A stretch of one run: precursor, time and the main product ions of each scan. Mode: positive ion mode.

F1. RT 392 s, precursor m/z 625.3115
105.0317	305
124.0384	106
133.1022	265
181.1035	103
195.1175	267
223.1127	91
225.1258	153
225.1622	110
237.1658	377
249.1662	96
253.1285	147
253.1602	439
265.1617	241
266.1589	89
267.1773	398
270.3198	144
277.1617	240
283.1700	91
285.1878	103
293.1537	167
295.1689	1000
296.1741	190
313.1811	277
314.1861	91
417.2092	145
505.2570	87
565.2806	426
566.2810	208

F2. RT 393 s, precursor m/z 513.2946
95.0852	24
123.0812	118
191.1091	23
207.1210	33
209.0995	44
211.1134	34
223.1502	22
225.1297	67
235.1503	22
239.1441	22
249.1665	52
251.1456	97
252.1484	28
253.1248	39
265.1598	29
267.1757	100
277.1590	78
279.1731	20
283.1720	25
285.1872	36
293.1558	36
295.1704	386
296.1733	74
313.1812	1000
314.1844	209
355.1934	48

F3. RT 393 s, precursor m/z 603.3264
88.0752	177
131.0867	68
173.0989	120
221.1360	134
222.1393	50
223.1139	59
223.1498	113
233.1368	47
235.1510	166
237.1657	54
245.1388	56
247.1521	95
249.1309	52
251.1438	190
253.1588	53
263.1446	417
264.1498	61
265.1614	395
266.1642	98
275.1444	114
281.1567	117
283.1725	109
293.1553	1000
294.1585	164
311.1655	259
353.1739	147
381.2062	147
441.2302	53

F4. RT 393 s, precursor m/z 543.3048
107.0490	165
131.0871	94
173.0983	282
181.1033	61
195.1206	65
221.1337	85
223.1480	188
233.1326	83
235.1442	81
247.1529	119
249.1328	72
251.1432	160
253.1576	73
263.1466	1000
265.1599	391
275.1441	227
281.1586	234
283.1711	160
293.1554	918
294.1604	159
295.1707	126
311.1664	306
312.1691	75
313.1818	252
351.1976	259
381.2072	631
441.2329	106
469.2593	242

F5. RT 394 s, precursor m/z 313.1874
121.0660	113
123.0805	257
145.1018	127
163.1132	205
171.0833	184
173.0986	151
181.1026	128
183.1193	140
191.1089	149
197.1352	126
199.1119	138
207.1197	321
209.1342	155
211.1142	222
212.1185	116
213.1283	132
217.1249	138
225.1281	312
235.1124	125
237.1286	124
239.1810	114
249.1654	120
253.1238	273
267.1763	373
277.1598	304
285.1880	124
295.1718	1000
296.1727	194

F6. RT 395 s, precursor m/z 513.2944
123.0810	142
135.0814	26
163.1124	25
173.0982	23
207.1201	47
209.0990	39
211.1137	41
225.1297	53
237.1310	31
239.1117	23
239.1832	22
249.1664	54
251.1449	96
252.1455	21
253.1256	40
253.1599	31
267.1754	108
268.1792	31
277.1601	97
285.1882	40
293.1526	41
295.1711	387
296.1752	87
297.1803	21
313.1816	1000
314.1848	199
315.1868	24
355.1903	41

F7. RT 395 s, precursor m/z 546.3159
107.0496	245
173.0983	80
223.1506	100
233.1351	110
235.1500	110
247.1490	217
249.1287	58
249.1641	72
251.1460	180
251.1746	75
263.1452	1000
264.1499	236
265.1608	250
266.1667	96
275.1421	186
276.1494	84
281.1551	122
293.1559	734
294.1591	190
295.1661	81
311.1659	152
313.1800	241
314.1844	61
351.1949	322
381.2065	660
382.2080	128
469.2626	326
470.2623	69

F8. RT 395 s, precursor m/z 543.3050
107.0470	95
173.0974	267
223.1117	147
223.1477	125
235.1503	175
247.1496	169
248.1234	106
251.1453	179
263.1442	800
264.1470	98
265.1608	505
266.1667	159
267.1756	93
275.1444	174
281.1576	112
283.1697	262
293.1542	1000
294.1594	255
295.1678	223
311.1644	364
313.1774	375
314.1811	136
325.1845	78
351.1936	163
357.1893	108
381.2048	473
441.2325	110
469.2650	165

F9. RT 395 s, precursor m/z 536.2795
163.0746	32
201.0547	23
280.1813	35
307.1694	30
313.1815	46
335.1632	528
336.1654	93
395.1844	1000
396.1880	249
397.1877	37
475.2458	130
476.2588	47

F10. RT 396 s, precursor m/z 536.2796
201.0522	36
280.1818	31
307.1687	25
313.1783	31
335.1635	514
336.1659	97
353.1773	27
395.1833	1000
396.1876	216
397.1928	33
475.2460	154
476.2477	59

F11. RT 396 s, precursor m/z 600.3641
88.0757	1000
89.0791	51
102.0947	29
123.0818	40
135.0825	29
173.0970	50
221.1303	32
223.1502	28
233.1327	25
235.1565	21
247.1476	36
251.1446	68
263.1430	64
265.1582	100
267.1717	29
275.1427	35
281.1548	44
283.1716	28
293.1532	215
295.1714	96
311.1670	58
313.1811	243
314.1901	64
353.1744	38
381.1997	23
395.2163	30
535.2570	48

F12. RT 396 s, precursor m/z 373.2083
123.0434	61
123.0803	60
133.1023	48
137.0959	54
147.0810	50
149.0998	44
165.0930	118
171.1169	68
173.1339	38
183.1024	714
184.1101	113
191.1098	37
199.1130	70
200.1281	46
201.1146	106
209.1202	37
217.1242	258
218.1310	58
225.1361	44
225.1475	39
253.1233	95
267.1807	39
295.1693	301
296.1767	49
313.1803	1000
313.2372	50
314.1828	226
355.1930	65

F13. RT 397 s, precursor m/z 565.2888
105.0347	186
133.1006	198
175.1138	71
177.1271	236
195.1193	156
197.0984	67
211.1128	142
225.1325	79
225.1670	143
237.1632	429
238.1667	93
249.1656	95
253.1200	90
253.1593	362
254.1637	97
255.1889	66
265.1586	223
267.1761	747
268.1821	106
277.1629	185
295.1719	1000
295.2130	88
296.1745	267
313.1826	344
383.2251	122
389.2124	69
417.2066	95
505.2574	92

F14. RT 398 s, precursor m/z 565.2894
105.0334	262
133.0653	79
133.1026	232
175.0745	71
177.1286	234
183.1180	77
195.1158	218
211.1156	120
223.1543	105
224.1577	76
225.1311	159
225.1659	182
237.1672	305
238.1683	85
253.1246	71
253.1589	322
254.1603	64
265.1605	371
266.1668	83
267.1745	531
268.1774	176
277.1588	105
295.1684	1000
296.1748	217
313.1829	225
383.2232	195
417.2033	87
563.3185	66

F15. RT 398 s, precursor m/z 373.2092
107.0869	43
123.0465	38
133.1039	71
135.0798	33
145.0991	37
151.0747	49
163.1153	35
183.1035	535
184.1062	59
189.1283	57
199.1128	106
201.1137	77
217.1238	343
218.1230	48
225.1286	57
239.1824	50
243.1369	38
253.1190	40
267.1770	108
277.1593	86
285.1863	35
295.1714	366
295.2276	35
296.1795	68
313.1803	1000
314.1858	245
355.1911	91
373.2039	48

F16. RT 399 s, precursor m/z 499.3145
121.0635	54
137.0972	60
149.0982	56
151.1145	174
173.0963	57
175.0783	50
181.1044	53
193.0914	58
193.1073	49
197.0981	68
199.1113	53
207.1216	73
211.1136	79
225.1291	60
249.1682	106
251.1434	116
267.1760	180
269.1972	60
277.1599	147
279.1743	59
285.1862	153
295.1693	447
296.1742	141
297.1902	51
313.1812	1000
314.1830	208
331.1941	87
481.2975	47

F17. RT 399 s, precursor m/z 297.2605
114.1326	22
149.0543	23
150.0928	1000
151.0954	38
168.1032	384
169.1037	36

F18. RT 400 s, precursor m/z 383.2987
121.0995	28
134.0963	30
148.1127	40
149.0978	62
166.1270	61
167.1094	153
176.1092	225
194.1192	997
195.1222	110
212.1300	1000
213.1326	98
254.1414	144
255.1429	32
324.2539	147
325.2609	29
366.2639	41

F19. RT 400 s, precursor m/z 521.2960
107.0857	12
145.0636	18
145.1016	11
147.1051	11
199.1436	14
219.1447	12
219.1552	18
219.1626	11
221.1348	13
239.1497	15
239.1825	16
255.1707	13
267.1795	17
277.1604	15
283.1693	27
286.1854	11
295.1711	99
296.1706	11
313.1803	43
329.1825	22
331.2102	14
335.1665	46
336.1674	24
353.1735	531
353.2342	22
354.1778	121
355.1739	12
521.2883	1000

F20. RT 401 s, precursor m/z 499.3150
151.1120	275
173.0965	59
177.0910	62
193.0886	65
197.0996	64
197.1402	60
207.1189	64
209.0977	56
209.1322	49
211.1131	95
225.1281	69
239.1043	46
239.1468	53
249.1655	99
251.1442	98
253.1259	45
267.1793	139
268.1790	54
269.1929	55
277.1609	102
279.1772	52
285.1878	112
295.1710	473
296.1752	89
297.1855	74
313.1819	1000
314.1843	286
331.1909	66

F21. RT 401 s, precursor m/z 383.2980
121.1015	41
134.0965	45
148.1122	52
149.0995	38
166.1226	23
167.1093	166
176.1082	165
177.1114	23
194.1200	1000
195.1219	111
212.1299	868
213.1334	115
214.1351	21
254.1420	206
324.2549	105
325.2538	39
366.2644	42

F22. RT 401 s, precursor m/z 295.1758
123.0875	46
135.0799	43
150.0923	151
161.0964	77
171.1318	40
173.0962	43
173.1328	36
183.1176	78
195.0801	45
197.1336	45
199.1243	57
207.1186	82
209.1293	52
211.1142	241
211.1506	36
225.1263	81
235.1121	70
235.1485	39
239.1077	113
239.1836	57
249.1628	89
250.1762	44
253.1259	120
267.1727	456
268.1804	124
277.1564	183
278.1609	68
295.1729	1000

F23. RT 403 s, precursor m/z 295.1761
145.1018	107
150.0961	100
159.0822	87
171.1178	76
181.1051	95
195.1212	79
195.1448	85
196.1199	114
197.0967	89
197.1367	155
199.1126	103
201.0938	77
207.1217	165
211.1152	374
212.1185	131
223.1525	119
225.1285	243
235.1131	152
239.1125	221
239.1833	79
240.1829	89
251.1809	93
253.1214	209
253.1603	84
267.1749	1000
268.1789	182
277.1603	320
278.1517	76

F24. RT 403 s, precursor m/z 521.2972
175.0769	26
267.1773	32
295.1724	123
296.1769	48
313.1811	58
335.1613	69
353.1741	1000
354.1760	211

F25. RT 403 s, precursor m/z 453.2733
95.0860	56
123.0813	689
159.0828	73
173.0992	59
209.1315	62
213.1278	67
225.1288	112
227.1439	68
235.1109	75
237.1301	133
249.1645	89
253.1236	171
253.1504	65
255.1404	161
267.1751	540
268.1818	126
277.1575	141
278.1614	60
281.1900	70
283.1678	65
285.1881	292
286.1870	57
295.1713	1000
296.1704	238
313.1810	852
314.1824	218
435.2527	149
453.2740	84

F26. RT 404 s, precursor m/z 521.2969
237.1298	15
249.1663	12
267.1793	17
295.1694	30
296.1731	15
313.1807	22
335.1661	39
353.1731	580
354.1764	134
355.1829	15
521.2895	1000

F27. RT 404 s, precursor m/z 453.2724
95.0840	81
123.0804	526
124.0834	68
169.1016	46
211.1112	96
212.1231	55
213.1302	60
223.1124	45
225.1284	124
227.1435	62
237.1289	97
239.1831	56
249.1675	130
251.1444	47
253.1223	75
255.1394	171
257.2262	44
267.1759	485
268.1798	117
277.1602	124
283.1744	86
285.1866	173
295.1707	1000
296.1743	249
313.1814	906
314.1839	161
435.2502	200
436.2564	47

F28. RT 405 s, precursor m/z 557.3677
91.0575	61
95.0867	76
135.0849	74
149.0943	58
159.1171	63
191.1108	60
211.1104	108
219.1390	97
221.1378	62
229.1017	60
231.1412	77
253.1205	93
259.1534	65
265.1364	73
267.1753	125
277.1581	173
295.1697	570
296.1696	118
297.1761	85
313.1837	1000
314.1806	159
315.1971	87
339.1798	60
340.1915	62
357.1845	137
479.3414	68
555.2959	227
557.3632	113

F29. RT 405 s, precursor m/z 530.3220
123.0810	54
225.1298	24
251.1447	22
253.1237	20
267.1760	63
277.1607	35
285.1863	29
295.1712	167
296.1736	37
313.1829	1000
314.1853	207
315.1872	24
355.1913	33
513.2863	61
514.2873	21

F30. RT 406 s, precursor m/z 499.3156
139.1124	73
151.1129	160
159.0822	83
171.0810	41
175.0771	89
193.0894	134
197.0975	58
207.1192	64
209.0979	51
211.1146	78
225.1290	93
237.1304	50
239.1089	42
239.1450	51
249.1656	78
251.1457	120
253.1242	71
253.1596	44
267.1764	218
268.1793	43
277.1603	111
283.1723	47
285.1869	99
295.1715	579
296.1741	113
313.1820	1000
314.1848	216
331.1913	88

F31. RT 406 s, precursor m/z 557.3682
83.0522	108
95.0512	99
105.0691	107
120.0936	77
123.0835	65
149.0983	100
157.1023	99
159.0894	87
159.1201	102
207.1249	103
209.1329	77
237.1339	101
239.0825	67
239.1747	95
251.1487	106
265.1594	101
267.1684	119
269.1905	92
277.1615	101
283.1778	68
295.1680	582
309.1829	76
313.1833	1000
314.1866	135
316.1886	81
355.1916	79
463.2745	87
555.2802	74

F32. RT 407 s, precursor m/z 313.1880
121.0650	129
123.0452	149
123.0812	396
145.1018	150
159.0823	158
161.0975	129
163.1133	165
171.0821	194
173.0984	184
183.1180	156
189.1302	131
191.1091	130
197.1358	173
199.1141	186
207.1188	287
209.1340	159
211.1133	296
212.1199	145
217.1245	170
225.1293	353
239.1806	160
249.1676	166
253.1238	307
267.1759	573
277.1606	238
285.1872	251
295.1718	1000
296.1748	210

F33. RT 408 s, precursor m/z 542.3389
151.1132	80
179.0872	60
207.1194	61
225.1298	71
239.1801	106
249.1651	93
251.1427	78
253.1238	116
265.1583	51
267.1754	270
268.1791	78
277.1610	93
283.1700	52
293.1560	67
295.1708	618
296.1748	171
311.1707	50
313.1803	317
314.1836	57
329.1940	110
339.1781	108
356.1915	225
357.1891	1000
358.1912	185
359.1868	84
524.3034	78
525.3040	322
526.3063	94

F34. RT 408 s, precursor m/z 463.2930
81.0331	23
81.0687	25
83.0491	30
93.0696	31
95.0491	142
105.0708	20
107.0868	34
109.0655	45
123.1192	36
133.1024	164
151.1134	1000
152.1166	141
267.1745	37
295.1689	97
313.1803	40
445.2730	37
463.2863	106

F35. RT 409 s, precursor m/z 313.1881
107.0857	137
123.0810	397
143.0865	131
145.1025	135
161.0982	166
163.1134	179
171.0822	214
173.0980	151
181.1036	135
191.1092	146
195.1194	152
197.0982	132
197.1343	200
199.1140	189
207.1193	306
209.1341	131
211.1140	301
217.1246	203
225.1296	410
239.1094	131
239.1803	152
249.1655	206
253.1244	320
267.1773	546
277.1606	225
285.1866	225
295.1714	1000
296.1742	195

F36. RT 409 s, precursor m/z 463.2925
81.0324	49
81.0707	30
83.0494	29
93.0702	49
95.0490	133
107.0850	37
109.0661	38
123.1186	21
133.1024	132
134.1057	22
151.1135	1000
152.1165	120
267.1785	30
277.1589	33
295.1715	107
296.1738	30
313.1799	49
445.2758	33

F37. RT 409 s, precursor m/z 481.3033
95.0499	115
133.1024	117
151.1131	929
152.1165	71
173.0968	76
175.0791	74
211.1155	69
225.1301	102
227.1110	68
227.1458	60
237.1299	86
239.1092	59
239.1805	60
249.1679	82
251.1474	116
253.1255	126
253.1579	81
255.1401	78
267.1753	541
277.1600	171
283.1745	255
285.1874	261
295.1721	1000
296.1741	212
313.1814	899
314.1841	204
463.2853	242
464.2866	83

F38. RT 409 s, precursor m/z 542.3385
151.1131	95
179.0904	70
207.1207	76
209.1328	44
225.1300	63
239.1838	68
249.1641	70
251.1445	81
253.1222	80
263.1441	44
265.1626	52
267.1773	267
277.1611	88
293.1557	62
295.1704	673
296.1732	151
311.1739	58
313.1800	255
314.1842	47
329.1945	95
339.1778	114
356.1922	243
357.1888	1000
358.1921	215
359.1867	61
524.3045	61
525.3041	289
526.3066	79

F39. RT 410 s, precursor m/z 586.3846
88.0756	1000
89.0783	38
147.1202	25
151.1143	39
225.1339	29
263.1430	31
267.1779	40
283.1678	25
285.1850	28
293.1520	60
295.1705	107
313.1819	482
314.1833	126
353.1790	29
521.2882	85

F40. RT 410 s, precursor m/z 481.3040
95.0494	133
133.1026	140
151.1133	802
159.0813	67
173.0965	97
185.0971	58
209.1353	71
211.1127	64
225.1292	80
237.1299	87
239.1787	67
249.1654	65
251.1456	72
253.1270	147
253.1607	116
255.1390	104
267.1757	453
268.1797	118
269.1573	74
277.1591	157
283.1753	158
285.1886	222
295.1701	1000
296.1738	236
313.1811	909
314.1840	215
463.2858	287
464.2919	88

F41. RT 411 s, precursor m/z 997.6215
137.0962	20
139.1126	69
151.1131	76
159.0822	52
175.0765	75
177.0928	28
193.0883	88
211.1151	33
225.1309	35
237.1275	23
239.1456	23
249.1677	21
253.1237	25
255.1418	22
267.1772	122
277.1622	63
283.1701	35
285.1880	64
295.1714	481
296.1740	102
313.1822	1000
314.1852	195
331.1921	224
332.1951	39
481.2952	37
499.3070	95
500.3081	26
521.2869	23

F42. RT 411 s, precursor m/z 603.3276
102.0926	101
131.0860	59
173.0955	153
195.1162	71
221.1329	92
223.1129	78
223.1489	197
233.1342	62
235.1487	141
237.1664	70
247.1483	120
249.1344	63
251.1463	241
252.1472	65
263.1453	393
264.1505	119
265.1609	405
266.1623	70
275.1420	110
281.1562	118
283.1680	146
293.1567	1000
294.1563	243
295.1737	58
311.1656	320
353.1753	167
381.2085	146
395.2231	64

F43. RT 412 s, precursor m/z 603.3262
102.0925	94
173.0966	151
221.1330	151
223.1139	88
223.1502	116
225.1280	59
233.1334	64
235.1506	235
236.1576	64
237.1663	71
247.1518	99
251.1442	207
263.1440	502
264.1432	83
265.1616	544
266.1635	86
275.1437	148
281.1577	154
283.1690	173
293.1548	1000
294.1585	201
311.1655	300
312.1682	62
353.1750	145
381.2075	158
382.2123	83
395.2231	93
441.2307	80

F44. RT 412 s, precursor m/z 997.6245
139.1137	83
151.1131	66
159.0818	43
175.0772	53
177.0930	28
193.0879	105
211.1147	31
225.1286	33
237.1291	25
239.1451	22
249.1663	22
253.1241	31
267.1767	126
277.1611	63
283.1718	31
285.1846	53
295.1708	499
296.1738	96
313.1818	1000
314.1844	185
331.1925	214
332.1955	45
481.2955	34
499.3059	101
500.3118	29
521.2848	25

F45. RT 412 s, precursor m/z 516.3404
151.1144	37
225.1318	23
267.1768	56
279.1749	46
281.1930	51
285.1859	26
295.1711	104
296.1762	34
313.1826	1000
314.1845	257
331.1905	24
499.3057	90
500.3107	35

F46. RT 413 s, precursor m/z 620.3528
157.1023	47
173.0972	116
221.1354	117
223.1500	119
233.1346	50
235.1511	119
247.1508	87
249.1293	56
251.1462	147
263.1456	345
265.1620	405
266.1675	83
275.1454	105
281.1553	89
283.1710	96
293.1556	1000
294.1605	207
295.1672	83
311.1680	295
312.1696	51
335.1620	53
353.1775	266
354.1823	53
381.2084	201
395.2214	111
441.2297	123
455.2456	59
543.2963	73

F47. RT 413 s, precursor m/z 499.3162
133.1030	46
139.1135	90
151.1137	162
159.0824	85
175.0779	106
177.0922	59
193.0889	157
197.0985	50
207.1191	65
209.0979	48
211.1141	81
225.1302	106
237.1284	50
239.1094	45
239.1450	58
249.1661	98
251.1453	116
253.1252	88
267.1765	240
268.1803	48
277.1614	134
283.1718	51
285.1870	114
295.1721	651
296.1748	150
313.1824	1000
314.1858	239
331.1920	99

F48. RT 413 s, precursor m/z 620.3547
131.0869	46
173.1003	93
221.1329	49
223.1142	63
223.1506	86
233.1366	54
235.1499	146
247.1496	97
251.1442	147
253.1611	71
263.1449	340
264.1476	68
265.1606	365
275.1472	87
281.1548	75
283.1690	119
293.1557	1000
294.1600	265
295.1720	54
311.1656	262
312.1716	67
353.1770	195
381.2088	247
382.2136	57
395.2260	125
441.2280	126
455.2430	54
543.2904	155

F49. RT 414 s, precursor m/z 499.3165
139.1130	96
151.1136	156
159.0823	83
171.0825	45
175.0773	105
177.0923	46
193.0890	145
197.0980	54
207.1196	64
209.0983	51
211.1135	86
225.1295	99
237.1284	49
239.1084	45
239.1445	64
249.1671	82
251.1448	115
253.1255	75
267.1765	237
268.1792	50
277.1613	131
283.1718	47
285.1875	114
295.1723	609
296.1746	149
313.1829	1000
314.1854	243
331.1923	95

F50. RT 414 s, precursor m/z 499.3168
139.1133	85
151.1134	128
159.0824	78
175.0772	82
177.0929	49
193.0889	137
195.1191	41
197.0988	47
207.1190	60
209.0989	44
211.1140	71
225.1299	85
237.1292	50
239.1453	56
249.1663	81
251.1457	95
253.1248	70
253.1594	40
267.1766	225
268.1806	42
277.1610	122
283.1722	43
285.1871	100
295.1720	613
296.1755	139
313.1829	1000
314.1852	217
331.1927	93

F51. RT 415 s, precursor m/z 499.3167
139.1132	91
151.1134	138
159.0825	81
175.0776	87
177.0927	49
193.0884	129
197.0984	45
207.1193	53
209.0978	41
211.1147	73
225.1294	94
227.1091	38
237.1297	54
239.1442	55
249.1661	80
251.1452	102
253.1250	79
253.1612	38
267.1771	218
268.1799	43
277.1611	116
283.1716	48
285.1869	104
295.1721	619
296.1752	131
313.1830	1000
314.1854	223
331.1925	108

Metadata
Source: Euphorbia myrsinites
Instrument: Maxis II q-TOF
Preparation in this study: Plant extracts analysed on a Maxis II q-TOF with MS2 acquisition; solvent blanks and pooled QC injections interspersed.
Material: stem
Project: Various plant parts
Keywords: Euphorbia, LC-MS
MassIVE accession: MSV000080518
